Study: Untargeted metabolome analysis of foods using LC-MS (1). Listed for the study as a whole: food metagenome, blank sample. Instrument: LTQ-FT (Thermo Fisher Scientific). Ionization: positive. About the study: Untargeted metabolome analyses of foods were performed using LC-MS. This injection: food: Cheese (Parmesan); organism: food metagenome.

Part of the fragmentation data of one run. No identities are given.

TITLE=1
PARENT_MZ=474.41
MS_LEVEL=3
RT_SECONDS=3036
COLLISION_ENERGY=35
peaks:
    195.0627 4
    218.0403 4
    245.1006 20
    246.1502 26
    279.1699 15
    280.2155 17
    342.2295 10
    343.2347 24
    359.5709 7
    360.3605 17
    361.3287 62
    376.2979 25
    377.3565 100
    387.4209 6
    428.4053 12
    456.3713 24

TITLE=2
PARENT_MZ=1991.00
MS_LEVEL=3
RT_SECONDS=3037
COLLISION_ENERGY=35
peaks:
    1880.9712 8
    1881.6260 9
    1885.5073 11
    1911.6001 19
    1933.2317 20
    1940.1384 14
    1942.0002 13
    1952.4495 13
    1955.9851 18
    1962.0112 15
    1964.4863 29
    1965.3813 20
    1967.0608 9
    1969.4553 12
    1971.7112 58
    1973.1321 29
    1977.2410 27
    1982.8789 14
    1984.8992 100
    1985.9619 12
    1987.1594 21
    1989.0137 38

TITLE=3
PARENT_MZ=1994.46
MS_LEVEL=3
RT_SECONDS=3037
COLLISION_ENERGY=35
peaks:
    1827.0740 13
    1878.9131 17
    1897.0154 45
    1925.8000 14
    1929.5442 11
    1938.0642 36
    1938.7747 9
    1945.9841 8
    1948.8264 16
    1951.1843 86
    1954.8745 29
    1964.7373 35
    1969.2263 20
    1971.3298 15
    1972.3279 9
    1973.4189 100
    1974.5271 73
    1978.4954 11
    1979.1438 30
    1988.3789 15
    1991.0554 11
    1992.1113 10

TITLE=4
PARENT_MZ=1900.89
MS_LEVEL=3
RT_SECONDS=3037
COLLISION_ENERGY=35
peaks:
    1801.5763 6
    1809.3518 5
    1814.3444 7
    1826.4742 14
    1839.4937 4
    1848.3285 7
    1850.3771 12
    1856.0126 4
    1857.8439 10
    1860.3807 18
    1863.7958 16
    1874.8621 7
    1878.7062 16
    1883.7943 8
    1884.9987 100
    1885.9250 5
    1888.4651 6
    1890.5641 6
    1896.1857 41
    1897.6798 55
    1899.3475 10

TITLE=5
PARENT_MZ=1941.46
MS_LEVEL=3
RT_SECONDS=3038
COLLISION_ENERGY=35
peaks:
    1822.3237 14
    1842.3391 5
    1861.1985 8
    1868.7068 6
    1875.8020 10
    1881.1230 13
    1888.0374 10
    1890.9167 5
    1900.7888 26
    1906.5227 23
    1910.1990 25
    1911.5229 6
    1912.3005 8
    1918.5664 5
    1920.6414 7
    1922.4670 10
    1927.4138 100
    1928.6892 5
    1931.0066 10
    1932.1448 11
    1933.1262 16
    1937.7964 77

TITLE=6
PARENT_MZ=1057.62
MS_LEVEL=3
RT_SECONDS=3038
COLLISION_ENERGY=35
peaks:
    427.6094 6
    436.6556 12
    453.0648 21
    455.5688 22
    472.4345 18
    475.5479 5
    486.4379 24
    550.0914 9
    565.2469 11
    566.2839 10
    583.4279 96
    585.2192 13
    763.3790 22
    791.5354 24
    792.8914 15
    793.5787 9
    809.2261 40
    863.2990 5
    880.5380 24
    891.4948 7
    908.6342 100
    1040.8690 11

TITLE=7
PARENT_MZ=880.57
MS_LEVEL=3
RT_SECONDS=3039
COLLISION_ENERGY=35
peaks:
    314.0765 10
    427.6302 11
    455.1860 13
    524.6218 8
    557.9532 5
    566.2424 8
    583.7690 8
    665.5604 7
    682.8768 20
    686.1213 4
    734.6658 12
    736.5484 10
    747.0617 9
    763.6296 7
    781.4975 100
    791.4297 8
    835.2950 10
    852.6177 35
    862.5640 22
    863.6430 40

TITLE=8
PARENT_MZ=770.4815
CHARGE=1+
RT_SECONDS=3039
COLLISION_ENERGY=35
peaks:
    473.3469 100
    572.3210 17
    639.4838 6

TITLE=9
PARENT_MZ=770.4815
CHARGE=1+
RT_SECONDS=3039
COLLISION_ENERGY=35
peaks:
    473.3745 100
    474.3618 22
    572.3772 16
    573.4291 5
    639.4208 7

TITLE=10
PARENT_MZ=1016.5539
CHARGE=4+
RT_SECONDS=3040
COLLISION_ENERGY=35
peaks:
    1911.7313 5
    1938.5360 4
    1955.7395 9
    1966.6725 7
    1971.8313 7
    1976.3494 100
    1978.4539 7
    1979.8439 4
    1984.7850 38
    1994.8704 9
    1996.8956 10
    1997.5614 5
    1998.6609 4

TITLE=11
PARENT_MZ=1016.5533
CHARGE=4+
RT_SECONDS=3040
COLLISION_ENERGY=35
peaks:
    1862.2594 37
    1913.1666 84
    1924.0192 51
    1932.6956 12
    1935.2247 20
    1946.2698 12
    1946.9496 23
    1950.0623 11
    1952.4005 16
    1963.0919 27
    1964.0851 98
    1965.3517 13
    1967.0326 58
    1969.6639 12
    1973.7765 12
    1979.3352 20
    1982.0851 11
    1986.7811 14
    1994.2073 43
    1995.8801 99
    1997.0393 61
    1999.0250 100

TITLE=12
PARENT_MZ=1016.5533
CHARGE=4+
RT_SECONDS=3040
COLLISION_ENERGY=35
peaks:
    1933.2811 21
    1935.4025 34
    1938.3060 24
    1943.6383 47
    1952.4459 18
    1961.7502 26
    1963.2073 24
    1969.0826 92
    1973.1975 49
    1975.2625 28
    1976.2069 34
    1979.9701 39
    1981.4105 22
    1982.1876 53
    1983.6049 44
    1984.2898 50
    1988.3661 20
    1990.2240 49
    1993.4983 46
    1995.7469 20
    1998.4696 100
    1999.3093 29

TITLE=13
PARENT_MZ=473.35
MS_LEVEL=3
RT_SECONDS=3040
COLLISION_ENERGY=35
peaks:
    217.1451 8
    245.0206 38
    279.1417 21
    342.1938 31
    360.2599 66
    376.3548 100
    427.3250 9
    455.3382 14

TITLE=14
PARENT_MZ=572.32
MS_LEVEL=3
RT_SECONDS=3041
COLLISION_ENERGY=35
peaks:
    197.0520 7
    245.1205 7
    376.2418 43
    413.3084 6
    441.3187 30
    473.2960 100
    554.3706 15

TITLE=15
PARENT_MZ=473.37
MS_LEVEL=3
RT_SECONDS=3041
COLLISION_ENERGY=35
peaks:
    194.9498 5
    217.1577 9
    245.0715 39
    279.2358 25
    342.1778 31
    360.2764 68
    376.2546 100
    386.3257 5
    427.3281 11
    455.2693 16

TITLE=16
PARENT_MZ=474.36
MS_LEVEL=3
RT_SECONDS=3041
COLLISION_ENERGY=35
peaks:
    195.9794 5
    217.1465 7
    218.1523 9
    245.0207 27
    246.1277 26
    279.2736 13
    280.1880 16
    342.0925 9
    343.2939 30
    360.2785 27
    361.3315 69
    376.2444 43
    377.3386 100
    428.3139 8
    456.2746 21

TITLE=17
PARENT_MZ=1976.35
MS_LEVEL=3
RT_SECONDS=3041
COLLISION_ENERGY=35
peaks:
    1864.9824 28
    1865.6538 27
    1875.3916 8
    1895.8513 7
    1899.6838 32
    1906.5391 7
    1908.3235 14
    1916.0215 100
    1926.6990 8
    1934.6687 13
    1937.5415 8
    1945.3904 9
    1948.8950 24
    1955.0884 48
    1956.5190 14
    1958.6248 73
    1962.8977 48
    1965.1599 8
    1965.8567 12
    1970.0305 7
    1972.0989 8
    1974.0435 9

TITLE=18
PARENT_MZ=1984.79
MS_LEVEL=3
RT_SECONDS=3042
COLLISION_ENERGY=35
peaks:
    1778.9790 17
    1894.7878 47
    1921.4348 12
    1940.4041 70
    1946.1643 22
    1947.9019 16
    1955.1340 14
    1957.9192 78
    1959.7227 12
    1960.6934 13
    1963.5471 16
    1965.3662 50
    1967.0691 11
    1968.5930 75
    1969.2283 13
    1971.6521 20
    1972.6897 20
    1973.8452 11
    1975.0386 39
    1976.4785 45
    1978.4773 100
    1983.2441 16

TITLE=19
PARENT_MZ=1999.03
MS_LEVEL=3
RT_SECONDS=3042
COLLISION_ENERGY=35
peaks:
    1908.6467 22
    1915.1101 100
    1929.7454 22
    1935.2327 20
    1938.5701 17
    1940.0579 27
    1941.3909 40
    1942.9187 28
    1952.5508 22
    1957.3430 27
    1968.3843 17
    1973.9019 58
    1977.3347 57
    1978.7747 28
    1979.6089 16
    1982.1099 43
    1986.3855 23
    1988.7654 28
    1990.8801 78
    1991.7039 26
    1993.0515 21
    1994.8110 43

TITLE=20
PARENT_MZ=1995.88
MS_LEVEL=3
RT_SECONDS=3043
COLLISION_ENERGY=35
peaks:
    1893.3567 60
    1916.0242 30
    1920.2859 17
    1930.2449 35
    1938.3870 15
    1940.6018 29
    1945.7903 28
    1949.0625 18
    1955.9688 23
    1956.9910 23
    1962.6079 20
    1967.9980 28
    1969.9336 31
    1970.7749 58
    1972.9077 21
    1975.8379 81
    1976.7166 29
    1981.5371 19
    1982.1670 68
    1983.1042 18
    1989.9861 28
    1993.0549 100

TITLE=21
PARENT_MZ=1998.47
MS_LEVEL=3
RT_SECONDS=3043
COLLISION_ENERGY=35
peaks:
    1817.2498 5
    1894.1604 6
    1905.3921 5
    1922.2153 6
    1923.8010 7
    1931.6887 11
    1937.7795 100
    1952.2461 6
    1958.0251 7
    1962.4688 9
    1971.2234 11
    1973.2209 6
    1978.2253 11
    1985.6860 44
    1986.5354 14
    1987.2856 14
    1988.7134 5
    1989.6687 7
    1990.5383 9
    1992.3494 23
    1993.5881 41
    1994.4075 17

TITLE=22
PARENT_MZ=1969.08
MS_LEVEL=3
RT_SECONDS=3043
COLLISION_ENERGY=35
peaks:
    1835.7229 12
    1868.0183 8
    1892.3545 11
    1900.5334 24
    1906.1155 19
    1918.3137 12
    1923.3298 45
    1926.2004 25
    1931.1960 22
    1934.4846 55
    1937.1160 20
    1938.5300 13
    1944.6248 21
    1945.3303 16
    1951.4509 62
    1952.1514 44
    1954.4922 54
    1956.2153 69
    1960.5920 14
    1961.7739 100
    1963.0706 57
    1966.8604 15

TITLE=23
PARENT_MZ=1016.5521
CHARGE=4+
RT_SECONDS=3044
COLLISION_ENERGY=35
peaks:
    1843.6902 24
    1868.2040 61
    1918.0149 17
    1945.2996 45
    1946.7677 36
    1948.6033 16
    1954.9418 25
    1956.0300 30
    1961.8893 26
    1964.0306 24
    1965.0863 27
    1978.5940 37
    1980.1672 33
    1981.4615 19
    1983.3085 100
    1985.5837 28
    1986.3855 95
    1988.6161 67
    1990.9568 36
    1994.1141 40
    1996.3412 37
    1999.7394 18

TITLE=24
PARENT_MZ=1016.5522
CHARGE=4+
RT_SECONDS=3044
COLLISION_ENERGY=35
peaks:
    1903.0785 15
    1907.1882 22
    1923.6926 20
    1924.9301 16
    1929.0870 13
    1943.2853 15
    1957.8279 20
    1961.7399 24
    1963.1498 16
    1968.8370 11
    1969.5082 16
    1970.1438 30
    1972.6300 83
    1973.4025 17
    1978.6820 23
    1980.7200 100
    1982.6340 42
    1985.9177 19
    1992.4391 18
    1994.3914 96
    1997.2180 88
    1998.5471 32

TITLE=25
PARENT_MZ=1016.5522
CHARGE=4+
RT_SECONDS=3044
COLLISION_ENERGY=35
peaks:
    1834.1858 14
    1875.8728 20
    1903.9030 26
    1923.9119 30
    1926.8507 50
    1939.9821 27
    1950.1785 70
    1952.6829 85
    1963.7885 23
    1965.6302 22
    1975.1932 26
    1975.8275 26
    1976.5165 24
    1978.2516 29
    1979.5809 100
    1982.6731 35
    1984.1433 88
    1986.8372 13
    1990.0758 59
    1992.4875 59
    1996.7963 58
    1998.2572 57

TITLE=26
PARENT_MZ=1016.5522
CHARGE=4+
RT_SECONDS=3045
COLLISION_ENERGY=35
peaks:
    1474.7694 7
    1545.8386 8
    1928.1071 5
    1963.1097 4
    1976.0833 7
    1994.8977 100
    1996.7522 10
    1998.7325 8

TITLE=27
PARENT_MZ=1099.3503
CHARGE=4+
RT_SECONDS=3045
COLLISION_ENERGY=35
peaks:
    1854.2531 36
    1862.4274 18
    1892.3094 53
    1908.5883 17
    1923.2913 15
    1928.0004 70
    1933.1202 39
    1951.2350 32
    1954.8993 100
    1959.6047 23
    1968.8534 26
    1972.0476 24
    1975.4426 47
    1976.2850 68
    1980.3285 18
    1983.7839 20
    1985.0793 48
    1990.9650 14
    1995.5300 27
    1997.7181 85
    1998.8263 28
    1999.7689 57

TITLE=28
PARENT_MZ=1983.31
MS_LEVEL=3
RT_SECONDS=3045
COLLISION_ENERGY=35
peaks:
    1796.5852 29
    1901.4001 14
    1918.1028 30
    1919.5334 8
    1937.0754 78
    1940.6360 39
    1943.1721 47
    1951.4392 50
    1953.3269 100
    1955.5732 12
    1957.2717 20
    1958.1116 17
    1961.1189 25
    1961.7593 17
    1962.7830 9
    1965.5996 27
    1967.6084 47
    1969.3640 18
    1970.0493 11
    1972.8401 8
    1973.5876 39
    1974.3313 22

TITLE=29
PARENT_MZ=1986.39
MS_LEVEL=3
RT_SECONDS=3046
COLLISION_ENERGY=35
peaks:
    1766.7500 15
    1861.3442 20
    1879.6016 24
    1909.4568 16
    1911.4614 43
    1921.8064 100
    1932.3975 20
    1942.7742 33
    1948.6028 11
    1956.4641 52
    1959.2996 80
    1961.0320 31
    1962.4297 25
    1964.6594 16
    1967.6575 51
    1969.2068 40
    1973.7012 11
    1975.2791 17
    1975.9917 26
    1978.5154 23
    1980.2207 25
    1983.5723 13

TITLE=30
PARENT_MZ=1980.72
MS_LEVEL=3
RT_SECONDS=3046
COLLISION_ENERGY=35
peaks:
    1787.7334 12
    1852.5813 12
    1869.8447 14
    1883.7708 5
    1894.0281 8
    1919.8970 8
    1934.4307 100
    1936.0955 6
    1945.1565 6
    1946.1235 9
    1953.1360 9
    1957.1189 10
    1958.9109 26
    1963.1453 12
    1965.9841 27
    1968.0981 5
    1970.3091 25
    1971.6487 82
    1972.7922 7
    1975.3621 15
    1976.1982 6
    1978.0959 66

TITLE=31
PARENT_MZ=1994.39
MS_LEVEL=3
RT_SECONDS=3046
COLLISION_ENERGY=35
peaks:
    1853.5071 8
    1893.8555 7
    1904.6238 8
    1917.7373 6
    1924.0051 19
    1930.6785 5
    1939.5144 11
    1942.8933 11
    1953.6052 23
    1957.6316 6
    1971.1597 8
    1971.9089 9
    1972.7107 7
    1976.0105 8
    1979.8828 5
    1980.5352 30
    1981.8674 13
    1982.9343 11
    1984.9580 100
    1988.4741 15
    1989.7603 9
    1990.8284 8

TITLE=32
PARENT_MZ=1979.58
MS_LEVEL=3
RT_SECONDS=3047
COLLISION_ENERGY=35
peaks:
    1907.9080 8
    1915.4836 8
    1917.4453 7
    1919.7827 6
    1934.8381 6
    1939.1384 12
    1942.9712 8
    1943.8914 8
    1944.9578 15
    1951.3289 21
    1952.1194 9
    1954.0757 9
    1961.5662 13
    1962.7283 7
    1964.3240 9
    1969.9141 24
    1972.2161 100
    1974.2493 6
    1975.9705 7
    1976.7456 32
    1977.4019 17

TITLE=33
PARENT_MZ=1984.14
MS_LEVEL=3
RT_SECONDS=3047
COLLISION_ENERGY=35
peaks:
    1928.5574 11
    1932.9534 9
    1938.0200 10
    1940.6753 17
    1944.7397 9
    1945.5911 11
    1953.7373 13
    1955.8567 10
    1960.9646 15
    1962.3938 30
    1963.2356 12
    1966.3271 14
    1969.4504 11
    1972.7207 10
    1973.4846 34
    1974.8479 100
    1975.9949 8
    1976.7693 15
    1978.8518 36
    1980.4846 56
    1981.3308 34
    1982.2334 10

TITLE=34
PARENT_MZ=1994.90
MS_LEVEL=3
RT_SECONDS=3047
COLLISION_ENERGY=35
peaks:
    1884.5239 11
    1887.3293 10
    1892.0886 11
    1898.4390 13
    1916.0806 13
    1921.1863 10
    1940.4314 15
    1943.5283 13
    1948.1921 30
    1955.1907 38
    1958.5281 15
    1961.8352 31
    1965.7559 14
    1975.8772 15
    1976.8625 31
    1978.0461 23
    1979.4651 30
    1981.6028 18
    1985.7800 29
    1989.4136 12
    1992.3015 100
    1993.2898 14

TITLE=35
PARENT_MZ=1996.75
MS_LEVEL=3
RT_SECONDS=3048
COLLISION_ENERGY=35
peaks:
    1879.8247 21
    1928.7969 47
    1942.2039 9
    1953.4595 47
    1955.0862 22
    1956.2764 23
    1957.7134 8
    1960.8635 8
    1963.1863 15
    1965.5281 9
    1966.7344 24
    1969.7996 24
    1973.7617 11
    1976.8792 11
    1980.3137 28
    1981.9194 10
    1986.8894 21
    1990.1226 8
    1991.1106 10
    1992.2004 100
    1993.0310 17
    1995.1777 22

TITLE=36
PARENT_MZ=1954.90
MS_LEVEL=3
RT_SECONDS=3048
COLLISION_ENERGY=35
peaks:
    1837.5291 20
    1849.6519 18
    1868.6250 34
    1878.0664 16
    1893.5842 48
    1895.8889 27
    1898.7202 29
    1905.2065 35
    1908.0820 83
    1913.4995 91
    1917.1990 34
    1919.4739 100
    1924.7751 78
    1929.8508 88
    1931.5203 37
    1933.3677 18
    1936.7722 35
    1937.7998 30
    1943.2473 25
    1946.9094 37
    1947.5117 27
    1950.2209 58

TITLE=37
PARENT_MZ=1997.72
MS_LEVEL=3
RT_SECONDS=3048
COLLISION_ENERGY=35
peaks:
    1842.4819 6
    1875.9277 8
    1889.5811 6
    1917.8879 25
    1945.2219 7
    1951.4514 8
    1955.0662 7
    1964.4973 15
    1965.7261 9
    1966.3269 6
    1972.3967 13
    1975.9114 6
    1978.0059 15
    1980.7561 100
    1982.6492 8
    1984.3523 27
    1985.4963 6
    1987.6072 11
    1989.8271 27
    1990.4578 12
    1992.4143 9
    1995.7600 9

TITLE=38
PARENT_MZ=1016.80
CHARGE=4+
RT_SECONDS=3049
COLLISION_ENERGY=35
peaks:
    1867.7747 35
    1869.1130 33
    1875.3904 26
    1906.8868 29
    1918.9061 39
    1931.4777 55
    1961.2382 24
    1968.3347 89
    1970.8722 40
    1974.6970 21
    1977.1594 22
    1979.3844 89
    1980.9373 21
    1981.9426 90
    1983.4008 23
    1984.2074 79
    1986.1835 78
    1987.4750 27
    1991.2975 66
    1994.7240 100
    1995.6503 35
    1999.6493 30

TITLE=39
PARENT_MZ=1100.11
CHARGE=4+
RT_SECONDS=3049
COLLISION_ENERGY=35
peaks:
    1911.9926 55
    1928.5597 36
    1932.5394 22
    1941.9374 26
    1960.7672 21
    1964.7225 75
    1965.4675 35
    1969.0763 56
    1972.7750 63
    1973.7120 44
    1975.7087 54
    1977.5150 32
    1981.1726 77
    1982.4315 21
    1983.4725 20
    1984.3127 23
    1987.6086 35
    1990.9681 25
    1992.5458 52
    1995.2839 21
    1996.6721 100
    1997.9303 67

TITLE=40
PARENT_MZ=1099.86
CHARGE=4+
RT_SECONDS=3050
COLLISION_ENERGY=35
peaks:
    1885.3177 14
    1909.9622 6
    1915.7604 8
    1928.8312 31
    1931.2755 6
    1948.0406 22
    1951.1454 7
    1955.0310 26
    1956.0046 20
    1962.7743 7
    1967.3942 7
    1970.5768 15
    1974.2836 100
    1979.8063 10
    1981.6584 10
    1985.6454 16
    1988.0442 8
    1988.9669 7
    1990.8981 15
    1993.5800 8
    1996.1144 66
    1999.7532 11

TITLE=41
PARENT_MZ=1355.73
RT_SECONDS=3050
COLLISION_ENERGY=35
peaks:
    493.2595 9
    675.6975 9
    752.6750 8
    782.7219 11
    880.5035 39
    881.5740 15
    978.9886 20
    1057.6539 53
    1058.5366 100
    1092.1202 14
    1129.7183 12
    1156.4365 11
    1200.6875 10
    1205.7380 49
    1206.7621 17
    1253.7145 18
    1255.0527 9
    1255.6602 10
    1260.1106 11
    1286.5369 9
    1333.9285 12
    1338.3523 12

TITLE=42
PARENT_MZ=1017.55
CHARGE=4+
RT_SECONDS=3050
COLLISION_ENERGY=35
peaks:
    1474.9015 19
    1901.3621 14
    1907.3552 61
    1912.7328 15
    1918.6205 15
    1949.7239 44
    1950.3650 58
    1954.1740 17
    1956.4735 34
    1963.4017 19
    1966.5061 16
    1972.7941 33
    1977.8015 16
    1980.4381 24
    1983.9979 14
    1985.0652 93
    1986.1322 24
    1988.0344 25
    1990.5784 100
    1995.8220 45
    1998.8165 77
    1999.6814 15

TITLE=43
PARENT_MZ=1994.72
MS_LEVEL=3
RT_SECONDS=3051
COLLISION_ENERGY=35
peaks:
    1912.8406 10
    1917.6438 9
    1922.1277 11
    1929.8284 38
    1933.8621 94
    1936.2280 18
    1942.0901 18
    1949.5618 14
    1954.2786 12
    1955.3611 26
    1957.1343 20
    1960.5085 100
    1961.7454 15
    1968.5857 18
    1975.7185 17
    1978.1101 33
    1979.2314 11
    1980.1208 20
    1981.7886 59
    1984.6707 55
    1987.5886 97
    1992.4353 40

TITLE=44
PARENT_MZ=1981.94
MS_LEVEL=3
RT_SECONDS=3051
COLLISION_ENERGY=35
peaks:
    1798.7905 7
    1823.0908 9
    1889.5679 9
    1914.4788 31
    1923.9434 16
    1936.1208 10
    1937.6089 7
    1939.2996 5
    1942.3435 16
    1943.0540 15
    1947.1265 13
    1949.7961 6
    1954.1606 7
    1958.0315 21
    1961.5720 9
    1966.2747 17
    1967.3203 5
    1971.9705 19
    1973.4885 5
    1975.7278 26
    1977.6218 100
    1979.4299 8

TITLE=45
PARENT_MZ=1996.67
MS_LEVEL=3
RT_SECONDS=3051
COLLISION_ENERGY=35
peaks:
    1832.0359 40
    1871.7131 32
    1878.5625 21
    1905.6809 35
    1916.6643 31
    1920.8411 24
    1926.1987 39
    1928.5605 39
    1958.5381 50
    1963.5857 28
    1970.8962 59
    1971.6492 69
    1974.1431 26
    1974.9031 22
    1977.4902 93
    1978.7009 48
    1981.6423 21
    1984.2283 91
    1985.6052 22
    1986.5728 100
    1987.4924 32
    1992.0312 37

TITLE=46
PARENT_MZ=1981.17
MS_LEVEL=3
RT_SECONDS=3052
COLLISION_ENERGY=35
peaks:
    1781.0918 7
    1869.3408 13
    1898.8152 10
    1911.2698 22
    1922.8257 7
    1923.8635 48
    1933.1902 9
    1935.5388 15
    1944.8879 11
    1950.4333 9
    1952.0630 12
    1957.5823 7
    1959.1531 17
    1960.7412 16
    1962.3557 38
    1969.2361 21
    1970.2537 12
    1972.3621 7
    1973.4661 16
    1975.6711 100
    1976.9480 41
    1978.8591 15

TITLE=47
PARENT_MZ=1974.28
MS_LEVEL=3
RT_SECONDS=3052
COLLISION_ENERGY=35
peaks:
    1838.6565 9
    1852.9497 9
    1898.9260 10
    1901.6826 100
    1903.7400 14
    1907.3096 9
    1912.2227 9
    1926.8914 18
    1930.5349 9
    1932.0271 9
    1933.0696 9
    1943.3303 11
    1944.6367 19
    1955.6782 20
    1958.2256 9
    1959.4751 46
    1962.7688 10
    1964.8564 53
    1967.1511 14
    1967.7905 29
    1969.2236 22
    1970.2812 9

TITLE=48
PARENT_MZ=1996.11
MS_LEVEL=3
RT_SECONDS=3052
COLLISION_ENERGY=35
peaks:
    1880.1694 8
    1924.2600 34
    1933.5344 12
    1939.2888 6
    1943.7600 18
    1946.6062 7
    1949.5300 23
    1954.8503 8
    1960.5945 55
    1961.4846 17
    1963.1711 13
    1964.6282 31
    1968.0171 20
    1975.8938 7
    1978.9128 37
    1979.9075 85
    1982.5972 13
    1983.8215 9
    1985.6121 100
    1990.1897 8
    1991.9973 7
    1992.9131 9

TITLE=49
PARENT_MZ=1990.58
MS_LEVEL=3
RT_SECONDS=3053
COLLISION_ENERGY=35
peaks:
    1817.0369 19
    1832.4421 11
    1921.1089 12
    1924.2871 14
    1927.2664 14
    1928.7483 100
    1943.3235 65
    1944.4546 22
    1955.8025 11
    1957.0632 17
    1958.4143 18
    1963.6819 75
    1966.3828 13
    1968.8284 28
    1973.4209 33
    1974.3616 20
    1977.5056 51
    1979.6709 39
    1985.1511 27
    1986.4346 41
    1987.5125 9
    1988.8740 31

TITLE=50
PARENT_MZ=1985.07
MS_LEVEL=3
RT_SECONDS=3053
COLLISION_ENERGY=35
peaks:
    1835.2117 11
    1901.7991 20
    1907.7097 15
    1923.0916 100
    1924.0391 13
    1924.8909 20
    1926.8870 19
    1942.1956 15
    1946.2488 10
    1947.3281 24
    1949.9839 33
    1954.2466 20
    1955.3167 11
    1956.4836 20
    1960.6577 37
    1962.6240 11
    1968.1667 29
    1969.5698 10
    1971.0857 18
    1972.8982 10
    1979.7004 15
    1980.7852 28

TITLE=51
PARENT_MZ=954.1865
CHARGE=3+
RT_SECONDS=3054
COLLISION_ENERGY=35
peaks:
    739.0262 11
    877.4422 12
    886.1410 57
    897.6968 39
    920.5601 100
    921.5892 16
    927.0306 16
    935.5906 98
    936.2302 22
    971.2180 38
    991.5469 53
    992.6474 9
    1090.5663 38
    1091.6404 8
    1093.3640 11
    1255.6556 8
    1329.3016 9
    1931.2159 15
    1966.4750 47
    1978.6090 19
    1982.3014 34
    1987.2838 25

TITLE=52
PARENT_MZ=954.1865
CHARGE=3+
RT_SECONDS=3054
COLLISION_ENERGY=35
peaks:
    739.1671 10
    771.2098 8
    812.5641 9
    877.9271 9
    886.3054 52
    897.7652 30
    920.5317 74
    921.5214 20
    927.2260 10
    935.7534 100
    971.2979 30
    991.5848 38
    992.6355 10
    1090.5874 24
    1091.6107 8
    1093.3479 12
    1256.2932 9
    1329.7206 8
    1965.3044 19
    1980.6139 40
    1996.9778 12
    1997.8411 9

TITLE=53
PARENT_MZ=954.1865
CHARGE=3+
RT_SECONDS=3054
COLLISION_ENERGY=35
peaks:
    886.0313 27
    897.7229 17
    920.5922 41
    935.5371 42
    971.0903 14
    991.6812 22
    1090.6521 19
    1255.7765 11
    1896.3827 7
    1934.1466 11
    1939.1991 8
    1941.5120 7
    1942.7638 32
    1943.5720 13
    1972.3372 9
    1980.3446 9
    1983.2372 11
    1985.2936 7
    1994.6403 83
    1995.6599 100
    1996.7288 24
    1999.2096 29

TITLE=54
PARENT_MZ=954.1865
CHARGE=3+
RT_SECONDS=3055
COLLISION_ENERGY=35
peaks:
    877.5875 9
    886.2719 47
    897.9387 24
    920.6006 81
    921.5793 33
    927.3350 13
    935.8061 100
    936.6545 13
    971.5547 30
    991.5786 36
    992.7015 14
    1090.6857 20
    1091.5854 11
    1255.7642 7
    1330.0577 9
    1957.6082 41
    1965.4218 7
    1975.6295 7
    1976.4921 17
    1984.4425 7
    1991.5901 8
    1998.5490 6

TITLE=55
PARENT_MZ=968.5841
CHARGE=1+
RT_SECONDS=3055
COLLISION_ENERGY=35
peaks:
    473.3738 100
    496.3322 7
    572.3828 10
    837.4612 10
    950.5120 5

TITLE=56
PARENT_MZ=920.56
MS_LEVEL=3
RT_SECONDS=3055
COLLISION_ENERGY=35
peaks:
    326.0441 5
    351.3922 6
    450.5121 13
    453.1643 6
    471.3002 5
    530.4941 4
    542.5040 7
    548.2589 7
    570.1944 14
    600.2715 6
    658.4691 11
    676.4920 100
    689.4670 6
    717.5070 39
    746.6733 6
    756.3504 7
    774.3946 6
    792.4306 17
    823.4554 4
    902.6934 38

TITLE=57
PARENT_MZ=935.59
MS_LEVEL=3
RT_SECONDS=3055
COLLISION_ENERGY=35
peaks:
    701.9440 12
    717.1956 16
    719.0722 12
    775.5346 16
    787.7625 21
    803.8889 20
    810.4109 17
    811.6142 24
    833.6823 14
    839.5418 15
    850.6614 29
    861.7945 28
    865.2516 13
    878.4669 17
    879.1135 35
    885.9807 80
    899.5778 17
    909.7486 16
    918.1382 100
    921.6265 91
    924.2220 13
    926.5748 18

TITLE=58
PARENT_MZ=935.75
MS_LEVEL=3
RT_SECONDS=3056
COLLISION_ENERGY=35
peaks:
    497.4873 11
    681.5098 16
    805.4870 12
    812.7508 11
    814.3350 12
    821.7453 12
    829.5925 11
    850.6810 37
    854.2678 15
    867.8712 10
    868.6138 12
    870.3301 44
    877.4738 15
    879.0651 85
    886.0122 42
    890.6085 13
    913.6381 21
    918.4063 62
    919.0704 14
    921.6050 100
    922.3045 12
    926.8159 18

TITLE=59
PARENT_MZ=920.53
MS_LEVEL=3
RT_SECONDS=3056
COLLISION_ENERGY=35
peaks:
    326.2231 12
    351.2877 7
    425.1461 7
    450.4034 13
    453.2935 9
    471.3668 15
    473.3338 9
    548.3893 8
    570.4003 27
    575.4308 10
    658.5598 9
    672.4389 4
    676.5610 100
    689.4606 13
    699.1898 7
    704.3349 6
    717.3527 43
    774.4534 13
    792.4786 19
    823.6545 9
    884.7792 6
    902.5688 41

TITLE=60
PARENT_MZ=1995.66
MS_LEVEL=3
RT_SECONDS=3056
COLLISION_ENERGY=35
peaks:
    1869.3521 15
    1915.1384 13
    1917.7385 22
    1919.2751 19
    1920.7915 23
    1923.8088 36
    1926.4785 40
    1936.2966 25
    1947.2861 25
    1950.5945 23
    1952.9639 16
    1956.8767 21
    1959.4163 21
    1961.3416 15
    1976.7812 14
    1977.9744 32
    1979.5862 74
    1980.3440 14
    1985.2131 25
    1986.0920 92
    1990.3630 13
    1993.9885 100

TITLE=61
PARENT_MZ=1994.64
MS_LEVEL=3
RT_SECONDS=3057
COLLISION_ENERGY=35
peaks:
    1821.9758 10
    1872.2578 9
    1913.6858 32
    1923.5239 12
    1926.3015 37
    1928.9785 9
    1950.1965 17
    1961.5227 22
    1962.2913 12
    1963.6230 19
    1964.8245 31
    1969.0305 20
    1974.5835 15
    1975.7236 12
    1978.4304 100
    1979.2205 30
    1980.9814 39
    1982.5425 11
    1985.2175 38
    1986.1389 11
    1987.5481 19
    1991.1631 44

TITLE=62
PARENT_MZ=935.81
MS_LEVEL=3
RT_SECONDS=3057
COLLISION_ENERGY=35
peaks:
    721.2809 11
    738.9223 16
    743.3216 9
    772.5697 11
    792.5050 11
    800.8409 9
    810.5612 12
    821.0298 12
    850.6059 17
    868.5385 11
    870.5173 38
    871.2178 23
    878.3001 9
    879.3376 100
    886.0198 45
    890.5668 9
    913.1277 56
    917.9048 56
    918.5903 66
    919.5052 9
    921.7132 97
    924.3593 12

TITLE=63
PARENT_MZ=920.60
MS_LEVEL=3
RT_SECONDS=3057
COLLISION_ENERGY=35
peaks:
    298.4277 5
    326.2676 8
    450.3821 5
    453.2211 6
    471.0999 6
    473.2311 14
    542.4683 14
    548.5002 7
    570.1428 28
    570.7507 6
    658.5344 21
    676.4800 100
    677.5270 6
    689.3633 7
    701.6566 5
    717.4212 40
    746.2847 6
    774.3989 22
    792.4330 11
    823.4835 5
    902.4931 52
